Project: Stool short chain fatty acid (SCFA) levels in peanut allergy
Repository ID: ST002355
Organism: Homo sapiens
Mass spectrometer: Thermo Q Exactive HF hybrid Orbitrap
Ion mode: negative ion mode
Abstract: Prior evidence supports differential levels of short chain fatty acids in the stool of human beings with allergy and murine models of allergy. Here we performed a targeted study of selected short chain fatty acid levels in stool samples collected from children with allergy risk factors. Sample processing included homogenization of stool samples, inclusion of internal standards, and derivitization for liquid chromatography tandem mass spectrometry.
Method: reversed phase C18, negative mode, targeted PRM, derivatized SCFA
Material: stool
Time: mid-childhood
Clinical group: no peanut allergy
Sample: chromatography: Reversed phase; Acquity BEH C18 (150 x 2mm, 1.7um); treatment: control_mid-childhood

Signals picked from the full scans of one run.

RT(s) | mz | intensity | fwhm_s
251 | 223.918 | 9.9e3 | 18
251 | 244.900 | 9.8e3 | 10
251 | 253.904 | 7.2e3 | 4
251 | 185.006 | 6.5e3 | 2
251 | 295.882 | 1.1e4 | 48
251 | 214.892 | 7.1e3 | 7
251 | 233.936 | 6.9e3 | 3
252 | 378.779 | 1.3e4 | 26
252 | 160.917 | 9.0e3 | 2
252 | 150.889 | 8.6e3 | 7
252 | 242.875 | 1.4e4 | 14
252 | 240.903 | 9.1e3 | 6
252 | 262.893 | 8.7e3 | 10
252 | 248.900 | 8.5e3 | 3
252 | 205.892 | 8.5e3 | 2
252 | 154.014 | 8.4e3 | 8
252 | 166.907 | 8.2e3 | 3
252 | 266.924 | 7.9e3 | 3
252 | 207.984 | 1.6e4 | 3
252 | 299.828 | 1.4e4 | 16
252 | 215.905 | 1.3e4 | 40
252 | 231.871 | 1.0e4 | 19
252 | 174.997 | 8.0e3 | 2
253 | 235.991 | 2.4e4 | 3
253 | 346.802 | 6.8e3 | 3
253 | 261.814 | 6.7e3 | 4
253 | 345.865 | 9.8e3 | 16
253 | 150.916 | 7.6e3 | 4
253 | 307.891 | 1.7e4 | 38
253 | 420.860 | 1.2e4 | 50
253 | 390.875 | 8.3e3 | 2
253 | 199.936 | 7.8e3 | 14
254 | 259.934 | 9.4e3 | 2
254 | 276.923 | 8.2e3 | 10
254 | 205.787 | 8.0e3 | 2
254 | 311.875 | 7.6e3 | 3
254 | 299.842 | 7.1e3 | 2
254 | 207.784 | 7.1e3 | 2
254 | 184.918 | 1.0e4 | 1
254 | 332.933 | 9.8e3 | 8
254 | 283.955 | 9.0e3 | 28
254 | 298.941 | 8.7e3 | 5
254 | 200.919 | 8.1e3 | 3
254 | 185.081 | 7.9e3 | 10
254 | 273.885 | 7.2e3 | 3
254 | 294.831 | 6.1e3 | 2
254 | 160.917 | 1.1e4 | 3
254 | 330.839 | 7.6e3 | 7
254 | 182.977 | 7.3e3 | 3
254 | 265.951 | 5.9e3 | 4
255 | 352.873 | 2.3e4 | 50
255 | 194.946 | 8.8e3 | 12
255 | 323.901 | 7.7e3 | 3
255 | 223.902 | 2.5e4 | 2
255 | 174.828 | 9.4e3 | 8
255 | 174.915 | 7.7e3 | 2
255 | 359.853 | 9.7e3 | 6
255 | 253.879 | 9.6e3 | 8
255 | 227.913 | 9.6e3 | 14
255 | 263.115 | 8.8e3 | 4
255 | 169.907 | 8.1e3 | 14
255 | 355.894 | 7.0e3 | 3
255 | 241.914 | 6.8e3 | 3
255 | 234.856 | 6.2e3 | 4
255 | 276.880 | 6.0e3 | 3
255 | 213.887 | 1.5e4 | 29
255 | 216.919 | 9.9e3 | 13
255 | 199.851 | 6.9e3 | 5
255 | 185.878 | 6.8e3 | 4
255 | 300.920 | 6.2e3 | 3
256 | 387.835 | 8.7e3 | 12
256 | 256.921 | 7.7e3 | 2
256 | 206.843 | 1.5e4 | 27
256 | 353.857 | 8.5e3 | 3
256 | 255.951 | 7.6e3 | 2
256 | 319.888 | 6.9e3 | 2
256 | 315.834 | 6.4e3 | 3
256 | 267.887 | 1.4e4 | 31
256 | 231.863 | 1.3e4 | 26
256 | 406.258 | 1.2e4 | 4
256 | 344.823 | 9.1e3 | 7
256 | 466.078 | 8.9e3 | 4
256 | 327.860 | 8.0e3 | 2
256 | 225.846 | 7.6e3 | 6
256 | 213.104 | 7.4e3 | 2
256 | 301.805 | 7.2e3 | 2
256 | 182.988 | 6.8e3 | 2
257 | 226.901 | 1.6e4 | 48
257 | 207.984 | 1.6e4 | 8
257 | 234.934 | 1.3e4 | 69
257 | 359.872 | 1.0e4 | 34
257 | 235.962 | 1.0e4 | 52
257 | 341.906 | 7.7e3 | 3
257 | 305.861 | 6.7e3 | 2
257 | 319.117 | 2.1e4 | 6
257 | 287.906 | 2.0e4 | 70
257 | 160.918 | 1.1e4 | 5
257 | 291.875 | 1.0e4 | 39
257 | 207.890 | 6.8e3 | 14
257 | 375.879 | 1.3e4 | 26
257 | 159.965 | 7.7e3 | 3
257 | 159.886 | 5.8e3 | 2
257 | 339.909 | 1.9e4 | 77
257 | 301.935 | 1.1e4 | 47
257 | 397.827 | 8.4e3 | 6
257 | 205.029 | 8.0e3 | 5
257 | 184.025 | 6.5e3 | 2
258 | 314.851 | 1.9e4 | 35
258 | 194.937 | 1.1e4 | 36
258 | 163.024 | 6.1e3 | 3
258 | 288.937 | 6.0e3 | 3
258 | 172.832 | 9.2e3 | 3
258 | 416.848 | 8.7e3 | 4
258 | 320.904 | 7.6e3 | 3
258 | 175.968 | 6.9e3 | 6
258 | 191.107 | 8.5e3 | 8
258 | 342.844 | 5.9e3 | 2
259 | 157.931 | 1.1e4 | 34
259 | 353.856 | 7.8e3 | 2
259 | 177.940 | 7.3e3 | 11
259 | 203.879 | 8.3e3 | 7
259 | 233.911 | 6.5e3 | 6
259 | 240.903 | 6.1e3 | 3
259 | 235.864 | 2.0e4 | 3
259 | 399.921 | 1.5e4 | 12
259 | 207.879 | 1.2e4 | 4
259 | 261.880 | 9.4e3 | 7
259 | 248.900 | 9.2e3 | 21
259 | 358.811 | 8.4e3 | 11
259 | 181.947 | 7.4e3 | 18
259 | 228.994 | 6.0e3 | 10
260 | 281.090 | 1.4e4 | 4
260 | 321.912 | 1.0e4 | 57
260 | 230.914 | 6.7e3 | 4
260 | 199.047 | 1.1e4 | 56
260 | 209.929 | 8.2e3 | 15
260 | 327.860 | 7.4e3 | 2
260 | 222.899 | 5.6e3 | 2
260 | 150.916 | 7.6e3 | 3
260 | 346.802 | 7.0e3 | 7
260 | 185.006 | 6.9e3 | 8
260 | 240.871 | 5.7e3 | 2
260 | 255.882 | 6.5e3 | 7
260 | 202.918 | 5.6e3 | 2
261 | 410.813 | 1.0e4 | 29
261 | 266.924 | 9.2e3 | 48
261 | 298.941 | 7.8e3 | 22
261 | 297.846 | 6.8e3 | 5
261 | 269.982 | 5.8e3 | 4
261 | 190.921 | 1.1e4 | 22
261 | 236.912 | 9.6e3 | 44
261 | 256.890 | 8.8e3 | 15
261 | 247.963 | 8.5e3 | 3
261 | 259.934 | 7.8e3 | 20
261 | 266.855 | 7.8e3 | 3
261 | 243.878 | 5.8e3 | 2
261 | 167.020 | 5.5e3 | 2
261 | 154.898 | 9.9e3 | 66
261 | 248.919 | 8.6e3 | 52
261 | 174.828 | 8.6e3 | 11
261 | 330.839 | 7.9e3 | 2
261 | 191.107 | 7.6e3 | 6
261 | 177.865 | 1.2e4 | 45
261 | 184.025 | 6.9e3 | 2
262 | 182.977 | 7.3e3 | 3
262 | 267.010 | 5.6e3 | 4
262 | 188.951 | 7.1e3 | 5
262 | 341.906 | 8.3e3 | 35
262 | 287.913 | 7.2e3 | 6
262 | 207.784 | 6.8e3 | 4
262 | 205.787 | 6.5e3 | 4
262 | 403.879 | 1.1e4 | 41
262 | 196.073 | 8.1e3 | 24
262 | 266.851 | 7.2e3 | 7
262 | 327.860 | 6.8e3 | 4
262 | 342.844 | 6.4e3 | 3
262 | 273.017 | 6.0e3 | 3
262 | 377.868 | 5.7e3 | 2
263 | 237.898 | 1.1e4 | 20
263 | 227.967 | 7.9e3 | 58
263 | 174.929 | 7.4e3 | 6
263 | 273.885 | 6.9e3 | 5
263 | 210.940 | 6.1e3 | 1
264 | 323.901 | 7.8e3 | 18
264 | 197.885 | 7.1e3 | 7
264 | 194.946 | 6.7e3 | 12
264 | 304.918 | 1.7e4 | 33
264 | 397.827 | 8.0e3 | 13
264 | 227.901 | 7.7e3 | 4
264 | 311.875 | 6.4e3 | 3
265 | 488.830 | 1.3e4 | 40
265 | 198.903 | 7.3e3 | 3
265 | 416.848 | 7.0e3 | 3
265 | 211.914 | 6.8e3 | 6
265 | 154.014 | 6.2e3 | 2
265 | 355.894 | 6.0e3 | 3
265 | 369.862 | 5.8e3 | 6
265 | 179.035 | 5.5e3 | 5
265 | 369.906 | 5.5e3 | 2
265 | 159.938 | 1.4e4 | 92
